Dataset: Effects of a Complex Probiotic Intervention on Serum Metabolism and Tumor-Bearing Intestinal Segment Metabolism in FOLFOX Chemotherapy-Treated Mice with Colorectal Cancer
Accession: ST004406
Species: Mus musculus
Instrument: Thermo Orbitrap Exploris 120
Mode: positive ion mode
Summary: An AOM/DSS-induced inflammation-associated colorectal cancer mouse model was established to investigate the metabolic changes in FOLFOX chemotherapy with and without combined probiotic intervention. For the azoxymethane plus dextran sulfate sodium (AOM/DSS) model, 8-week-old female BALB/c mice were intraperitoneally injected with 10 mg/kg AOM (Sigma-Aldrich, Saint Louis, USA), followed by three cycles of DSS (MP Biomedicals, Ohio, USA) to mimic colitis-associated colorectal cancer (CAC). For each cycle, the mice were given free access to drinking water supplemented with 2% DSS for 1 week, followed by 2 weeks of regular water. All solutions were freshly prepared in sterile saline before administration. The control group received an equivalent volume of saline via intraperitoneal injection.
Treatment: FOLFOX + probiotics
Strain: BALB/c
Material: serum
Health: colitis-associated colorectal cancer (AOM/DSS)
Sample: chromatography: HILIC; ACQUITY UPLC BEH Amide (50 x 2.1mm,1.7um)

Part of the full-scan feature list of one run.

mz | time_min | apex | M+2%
74.097 | 0.06 | 1.3e7 | -
74.097 | 0.08 | 1.3e7 | -
429.373 | 0.21 | 2.6e7 | -
74.097 | 0.21 | 1.7e7 | -
430.378 | 0.21 | 1.3e7 | -
504.324 | 0.24 | 4.5e6 | -
663.454 | 0.26 | 4.2e7 | -
134.060 | 0.26 | 3.4e7 | -
680.481 | 0.26 | 3.1e7 | 8
702.214 | 0.26 | 2.9e7 | -
628.195 | 0.26 | 2.6e7 | 39
736.543 | 0.26 | 1.2e7 | -
638.338 | 0.26 | 9.8e6 | -
536.166 | 0.26 | 9.5e6 | -
992.771 | 0.26 | 8.4e6 | -
708.512 | 0.26 | 8.2e6 | -
610.184 | 0.26 | 7.5e6 | -
371.101 | 0.26 | 7.4e6 | -
966.755 | 0.26 | 5.5e6 | -
684.203 | 0.26 | 3.9e6 | -
248.070 | 0.26 | 3.7e6 | -
429.373 | 0.27 | 1.5e8 | -
682.541 | 0.27 | 1.2e8 | -
430.379 | 0.27 | 1.2e8 | 4
658.541 | 0.27 | 1.1e8 | -
446.399 | 0.27 | 1.0e8 | -
684.556 | 0.27 | 9.7e7 | 22
660.556 | 0.27 | 5.4e7 | 22
636.556 | 0.27 | 5.0e7 | -
634.541 | 0.27 | 4.7e7 | -
656.525 | 0.27 | 2.7e7 | -
706.541 | 0.27 | 2.6e7 | 27
730.541 | 0.27 | 2.5e7 | 26
531.274 | 0.27 | 2.3e7 | -
648.520 | 0.27 | 1.8e7 | -
445.368 | 0.27 | 1.7e7 | -
650.536 | 0.27 | 1.6e7 | -
610.542 | 0.27 | 1.6e7 | -
632.525 | 0.27 | 1.4e7 | -
638.572 | 0.27 | 1.4e7 | -
968.770 | 0.27 | 1.2e7 | -
654.332 | 0.27 | 1.0e7 | -
920.770 | 0.27 | 9.2e6 | -
944.770 | 0.27 | 9.2e6 | -
337.274 | 0.27 | 7.7e6 | -
680.525 | 0.27 | 7.5e6 | -
710.571 | 0.27 | 7.2e6 | -
704.526 | 0.27 | 6.8e6 | -
946.784 | 0.27 | 6.3e6 | -
339.289 | 0.27 | 6.3e6 | -
621.311 | 0.27 | 6.0e6 | -
75.838 | 0.27 | 6.0e6 | -
712.587 | 0.27 | 5.9e6 | -
942.755 | 0.27 | 5.7e6 | -
918.755 | 0.27 | 5.3e6 | -
73.172 | 0.27 | 5.3e6 | -
383.331 | 0.27 | 5.2e6 | -
652.550 | 0.27 | 5.2e6 | -
338.342 | 0.28 | 1.4e8 | -
369.352 | 0.28 | 3.8e7 | -
538.520 | 0.28 | 3.5e7 | -
354.337 | 0.28 | 2.1e7 | -
520.509 | 0.28 | 1.9e7 | -
282.279 | 0.28 | 1.7e7 | -
336.326 | 0.28 | 1.5e7 | -
655.314 | 0.28 | 9.4e6 | -
672.343 | 0.28 | 4.5e6 | -
415.212 | 0.29 | 1.3e9 | -
432.238 | 0.29 | 3.2e8 | -
460.269 | 0.29 | 2.0e8 | -
453.167 | 0.29 | 2.6e7 | -
806.569 | 0.31 | 8.1e8 | 20
832.584 | 0.31 | 5.3e7 | -
830.568 | 0.31 | 5.5e6 | -
758.569 | 0.32 | 9.8e8 | -
786.600 | 0.32 | 6.8e8 | 19
810.600 | 0.32 | 4.9e8 | 19
760.583 | 0.32 | 4.4e8 | 10
834.600 | 0.32 | 4.1e8 | 19
782.569 | 0.32 | 3.9e8 | -
784.582 | 0.32 | 1.6e8 | -
84.286 | 0.32 | 4.3e7 | -
87.401 | 0.32 | 3.0e7 | -
772.585 | 0.32 | 2.9e7 | -
90.067 | 0.32 | 2.2e7 | -
820.584 | 0.32 | 2.1e7 | 18
84.398 | 0.32 | 2.1e7 | -
92.734 | 0.32 | 1.9e7 | -
796.584 | 0.32 | 1.6e7 | 26
756.553 | 0.32 | 1.5e7 | -
87.512 | 0.32 | 1.5e7 | -
90.179 | 0.32 | 1.1e7 | -
92.846 | 0.32 | 9.5e6 | -
87.064 | 0.32 | 8.5e6 | -
732.554 | 0.32 | 5.4e6 | -
87.177 | 0.32 | 4.9e6 | -
184.073 | 0.32 | 4.1e6 | -
734.569 | 0.33 | 1.8e7 | 10
84.510 | 0.33 | 1.4e7 | -
84.621 | 0.33 | 6.9e6 | -
800.616 | 0.33 | 5.6e6 | 29
304.300 | 0.33 | 4.3e6 | -
705.586 | 0.35 | 2.2e7 | 8
731.606 | 0.35 | 2.0e7 | 14
805.621 | 0.35 | 1.5e7 | -
729.590 | 0.35 | 1.4e7 | -
780.552 | 0.35 | 1.3e7 | -
813.683 | 0.35 | 8.7e6 | 17
808.638 | 0.35 | 8.0e6 | -
824.556 | 0.35 | 7.3e6 | -
811.665 | 0.35 | 7.3e6 | -
804.552 | 0.35 | 5.8e6 | -
848.556 | 0.35 | 4.7e6 | -
798.538 | 0.35 | 4.1e6 | -
803.604 | 0.35 | 3.8e6 | -
415.211 | 0.36 | 8.9e6 | -
78.175 | 0.36 | 6.3e6 | -
702.562 | 0.36 | 6.1e6 | -
89.619 | 0.37 | 1.2e7 | -
796.525 | 0.37 | 8.2e6 | -
828.551 | 0.37 | 6.9e6 | -
844.525 | 0.37 | 6.4e6 | 21
856.582 | 0.37 | 3.8e6 | -
237.170 | 0.38 | 4.6e6 | -
184.060 | 0.39 | 3.8e6 | -
223.154 | 0.40 | 1.4e7 | -
466.353 | 0.40 | 5.9e6 | -
281.196 | 0.40 | 4.9e6 | -
191.081 | 0.40 | 4.2e6 | -
319.227 | 0.41 | 1.4e7 | -
173.071 | 0.41 | 1.4e7 | -
175.086 | 0.41 | 8.0e6 | -
301.216 | 0.41 | 7.0e6 | -
267.180 | 0.41 | 6.0e6 | -
189.148 | 0.41 | 5.8e6 | -
171.138 | 0.41 | 5.7e6 | -
343.227 | 0.41 | 4.8e6 | -
327.232 | 0.41 | 4.5e6 | -
302.305 | 0.42 | 3.7e7 | -
330.336 | 0.42 | 2.1e7 | -
192.159 | 0.42 | 1.4e7 | -
209.138 | 0.42 | 1.1e7 | -
349.237 | 0.42 | 8.2e6 | -
303.232 | 0.42 | 8.0e6 | -
468.368 | 0.42 | 4.4e6 | -
902.575 | 0.42 | 3.7e6 | -
274.274 | 0.43 | 6.6e8 | -
318.300 | 0.43 | 4.2e8 | 2
74.096 | 0.43 | 1.8e7 | -
346.331 | 0.43 | 1.1e7 | -
78.175 | 0.43 | 6.2e6 | -
362.326 | 0.45 | 1.0e8 | -
246.243 | 0.45 | 1.6e7 | -
860.586 | 0.45 | 1.1e7 | 26
858.571 | 0.45 | 1.0e7 | -
89.071 | 0.45 | 7.9e6 | -
792.553 | 0.45 | 7.9e6 | 23
290.269 | 0.45 | 6.9e6 | -
811.667 | 0.45 | 6.2e6 | -
195.123 | 0.46 | 3.3e7 | -
406.352 | 0.46 | 3.0e7 | -
535.035 | 0.46 | 2.1e7 | 12
731.606 | 0.46 | 1.7e7 | -
813.684 | 0.46 | 8.5e6 | 19
806.617 | 0.46 | 3.9e6 | -
217.104 | 0.46 | 3.7e6 | -
426.358 | 0.46 | 3.5e6 | -
703.574 | 0.47 | 1.3e8 | 14
123.055 | 0.47 | 4.9e7 | -
127.080 | 0.47 | 3.3e7 | -
239.149 | 0.47 | 1.6e7 | -
701.559 | 0.47 | 1.3e7 | -
78.175 | 0.47 | 6.5e6 | -
151.096 | 0.47 | 6.1e6 | -
256.175 | 0.47 | 4.1e6 | -
218.211 | 0.48 | 1.2e7 | -
450.379 | 0.48 | 8.9e6 | -
282.279 | 0.48 | 8.6e6 | -
299.149 | 0.48 | 8.6e6 | -
300.289 | 0.48 | 8.2e6 | -
283.175 | 0.48 | 7.4e6 | -
90.067 | 0.48 | 7.2e6 | -
300.201 | 0.48 | 6.3e6 | -
262.237 | 0.48 | 6.1e6 | -
689.559 | 0.48 | 4.3e6 | -
165.076 | 0.48 | 4.0e6 | -
344.228 | 0.50 | 1.3e7 | -
327.201 | 0.50 | 4.6e6 | -
494.405 | 0.50 | 3.8e6 | -
388.254 | 0.51 | 1.7e7 | 4
432.280 | 0.52 | 1.5e7 | -
820.620 | 0.52 | 1.5e7 | 25
84.286 | 0.52 | 9.3e6 | -
87.512 | 0.52 | 5.9e6 | -
84.510 | 0.52 | 4.9e6 | -
773.588 | 0.52 | 3.7e6 | -
789.618 | 0.53 | 2.0e7 | -
846.639 | 0.53 | 5.6e6 | -
774.599 | 0.53 | 3.7e6 | -
89.619 | 0.54 | 3.1e7 | -
818.605 | 0.54 | 2.9e7 | -
790.573 | 0.54 | 2.2e7 | -
854.569 | 0.54 | 1.7e7 | -
794.605 | 0.54 | 1.6e7 | -
792.590 | 0.54 | 1.5e7 | -
816.590 | 0.54 | 1.1e7 | -
476.306 | 0.54 | 1.0e7 | -
92.510 | 0.54 | 5.7e6 | -
878.569 | 0.54 | 5.5e6 | -
520.333 | 0.54 | 3.6e6 | -
834.600 | 0.56 | 2.0e9 | 18
832.584 | 0.56 | 2.6e8 | -
92.734 | 0.56 | 9.6e7 | -
92.845 | 0.56 | 5.2e7 | -
90.067 | 0.56 | 4.7e7 | -
848.615 | 0.56 | 2.5e7 | 17
90.179 | 0.56 | 2.4e7 | -
856.581 | 0.56 | 1.9e7 | -
766.573 | 0.56 | 1.7e7 | -
89.731 | 0.56 | 1.5e7 | -
872.555 | 0.56 | 1.4e7 | 22
92.957 | 0.56 | 1.4e7 | -
824.614 | 0.56 | 1.2e7 | 18
860.615 | 0.56 | 1.1e7 | -
858.597 | 0.56 | 8.3e6 | -
846.596 | 0.56 | 3.5e6 | -
810.600 | 0.57 | 1.3e9 | 15
820.583 | 0.57 | 7.0e7 | 18
830.568 | 0.57 | 1.7e7 | -
848.556 | 0.57 | 8.7e6 | 24
90.290 | 0.57 | 8.2e6 | -
87.064 | 0.57 | 5.3e6 | -
806.569 | 0.58 | 1.8e9 | 21
89.619 | 0.58 | 8.1e7 | -
89.731 | 0.58 | 4.2e7 | -
796.583 | 0.58 | 3.5e7 | 18
90.179 | 0.58 | 3.3e7 | -
86.952 | 0.58 | 2.7e7 | -
844.524 | 0.58 | 1.2e7 | 21
828.550 | 0.58 | 1.2e7 | -
89.842 | 0.58 | 8.6e6 | -
768.589 | 0.58 | 5.5e6 | -
782.569 | 0.59 | 8.6e8 | -
87.400 | 0.59 | 2.5e7 | -
87.064 | 0.59 | 2.0e7 | -
804.552 | 0.59 | 1.5e7 | -
89.843 | 0.59 | 6.8e6 | -
304.299 | 0.59 | 6.2e6 | -
792.553 | 0.59 | 4.0e6 | -
800.617 | 0.60 | 8.1e6 | -
84.621 | 0.60 | 6.7e6 | -
786.600 | 0.61 | 1.0e9 | 18
84.509 | 0.61 | 3.3e7 | -
87.512 | 0.61 | 2.5e7 | -
824.558 | 0.61 | 6.3e6 | -
184.073 | 0.61 | 5.6e6 | -
87.288 | 0.61 | 4.8e6 | -
87.623 | 0.61 | 4.3e6 | -
87.177 | 0.62 | 9.6e6 | -
746.606 | 0.62 | 5.3e6 | -
758.569 | 0.63 | 3.1e9 | -
760.582 | 0.63 | 1.3e9 | 10
84.286 | 0.63 | 1.5e8 | -
84.397 | 0.63 | 6.7e7 | -
772.584 | 0.63 | 5.8e7 | 29
84.510 | 0.63 | 5.3e7 | -
756.553 | 0.63 | 4.3e7 | -
780.552 | 0.63 | 3.2e7 | -
796.525 | 0.63 | 2.5e7 | -
84.621 | 0.63 | 2.0e7 | -
746.569 | 0.63 | 9.3e6 | 29
798.536 | 0.63 | 8.7e6 | -
770.569 | 0.63 | 5.4e6 | -
84.733 | 0.63 | 4.7e6 | -
734.569 | 0.64 | 9.0e7 | 11
732.553 | 0.64 | 2.5e7 | -
744.553 | 0.64 | 1.6e7 | -
730.537 | 0.64 | 7.6e6 | -
768.551 | 0.64 | 4.3e6 | -
764.522 | 0.65 | 9.6e6 | 27
81.619 | 0.65 | 4.0e6 | -
776.575 | 0.67 | 6.2e6 | -
740.520 | 0.67 | 4.4e6 | -
706.536 | 0.67 | 3.9e6 | -
772.548 | 0.67 | 3.9e6 | -
774.563 | 0.68 | 6.4e6 | -
703.575 | 0.69 | 1.1e7 | -
716.523 | 0.69 | 4.6e6 | -
74.096 | 0.77 | 1.2e7 | -
230.248 | 0.77 | 8.1e6 | -
111.055 | 0.80 | 3.9e6 | -
74.096 | 0.84 | 1.2e7 | -
74.096 | 0.89 | 1.2e7 | -
150.112 | 0.96 | 3.9e6 | -
154.061 | 1.15 | 1.5e7 | -
286.103 | 1.15 | 1.3e7 | 1
777.590 | 1.15 | 5.3e6 | -
113.034 | 1.17 | 8.4e6 | 3
285.047 | 1.21 | 5.3e6 | -
446.053 | 1.22 | 4.1e6 | -
713.066 | 1.24 | 3.8e7 | 81
711.069 | 1.24 | 3.2e7 | -
717.060 | 1.24 | 1.7e7 | 42
709.072 | 1.24 | 1.7e7 | -
340.047 | 1.24 | 1.3e7 | -
336.053 | 1.24 | 8.6e6 | -
179.040 | 1.24 | 8.4e6 | -
342.044 | 1.24 | 5.7e6 | -
1194.090 | 1.24 | 5.1e6 | 86
707.075 | 1.24 | 3.8e6 | -
137.046 | 1.25 | 5.0e8 | -
338.050 | 1.25 | 1.7e7 | -
1192.093 | 1.25 | 4.5e6 | -
114.066 | 1.26 | 2.9e8 | -
250.104 | 1.26 | 3.5e7 | -
74.096 | 1.26 | 1.3e7 | -
115.069 | 1.26 | 1.2e7 | -
177.043 | 1.26 | 8.2e6 | -
227.125 | 1.26 | 7.2e6 | -
175.001 | 1.26 | 5.0e6 | 7
182.103 | 1.26 | 4.2e6 | -
273.084 | 1.27 | 1.8e7 | -
138.043 | 1.27 | 7.1e6 | -
158.117 | 1.41 | 3.5e6 | -
448.342 | 1.42 | 8.1e6 | -
155.174 | 1.46 | 7.9e6 | -
428.374 | 1.47 | 1.3e7 | 5
775.574 | 1.47 | 8.8e6 | -
426.358 | 1.48 | 5.9e7 | -
803.606 | 1.51 | 1.2e7 | -
159.051 | 1.53 | 3.6e6 | -
424.342 | 1.55 | 2.6e7 | -
807.636 | 1.56 | 4.8e7 | 19
805.621 | 1.56 | 4.1e7 | -
400.342 | 1.58 | 2.8e7 | 4
398.326 | 1.59 | 1.1e7 | -
78.399 | 1.67 | 3.9e6 | -
813.683 | 1.68 | 6.4e7 | 15
811.668 | 1.68 | 5.4e7 | -
78.175 | 1.68 | 4.4e7 | -
757.621 | 1.68 | 3.5e7 | -
785.651 | 1.68 | 2.1e7 | -
78.287 | 1.68 | 1.9e7 | -
783.637 | 1.68 | 1.9e7 | -
396.310 | 1.68 | 1.1e7 | -
707.590 | 1.68 | 1.1e7 | -
753.589 | 1.68 | 9.5e6 | -
74.096 | 1.68 | 7.0e6 | -
781.620 | 1.68 | 4.9e6 | -
394.295 | 1.68 | 4.8e6 | -
799.667 | 1.68 | 4.3e6 | -
810.654 | 1.68 | 3.9e6 | -
370.295 | 1.69 | 2.4e7 | -
372.310 | 1.69 | 2.1e7 | 3
755.605 | 1.69 | 1.9e7 | -
759.635 | 1.69 | 1.4e7 | -
743.605 | 1.69 | 8.6e6 | -
81.178 | 1.69 | 4.6e6 | -
677.560 | 1.69 | 4.1e6 | -
769.561 | 1.69 | 3.9e6 | -
729.589 | 1.70 | 2.2e8 | -
727.574 | 1.70 | 4.3e7 | -
745.621 | 1.70 | 1.3e7 | 9
81.066 | 1.70 | 1.0e7 | -
731.605 | 1.71 | 3.7e8 | 11
81.290 | 1.71 | 1.6e7 | -
715.575 | 1.71 | 8.4e6 | -
81.401 | 1.71 | 7.4e6 | -
78.174 | 1.73 | 1.5e7 | -
703.679 | 1.73 | 7.6e6 | -
76.618 | 1.73 | 3.5e6 | -
717.589 | 1.74 | 4.1e7 | 11
368.279 | 1.74 | 6.8e6 | -
703.447 | 1.74 | 4.2e6 | -
703.724 | 1.74 | 4.1e6 | -
78.287 | 1.75 | 5.7e7 | -
184.073 | 1.75 | 1.4e7 | -
78.398 | 1.76 | 1.6e7 | -
704.681 | 1.76 | 3.5e6 | -
703.574 | 1.77 | 3.4e9 | 11
701.559 | 1.77 | 3.5e8 | -
78.175 | 1.77 | 1.4e8 | -
725.556 | 1.77 | 2.6e7 | -
77.951 | 1.77 | 1.6e7 | -
722.546 | 1.77 | 6.0e6 | -
704.642 | 1.77 | 4.9e6 | -
302.214 | 1.77 | 4.1e6 | -
741.530 | 1.78 | 2.3e7 | 15
689.558 | 1.79 | 1.4e8 | 10
78.175 | 1.79 | 1.1e8 | -
76.618 | 1.79 | 6.4e6 | -
544.339 | 1.81 | 1.6e8 | -
675.543 | 1.81 | 7.2e7 | 10
300.199 | 1.81 | 8.3e6 | -
566.322 | 1.81 | 3.9e6 | -
344.279 | 1.81 | 3.6e6 | -
524.370 | 1.82 | 9.8e8 | 5
1047.733 | 1.82 | 5.0e7 | 20
608.464 | 1.82 | 3.3e7 | 8
1067.702 | 1.82 | 1.4e7 | 31
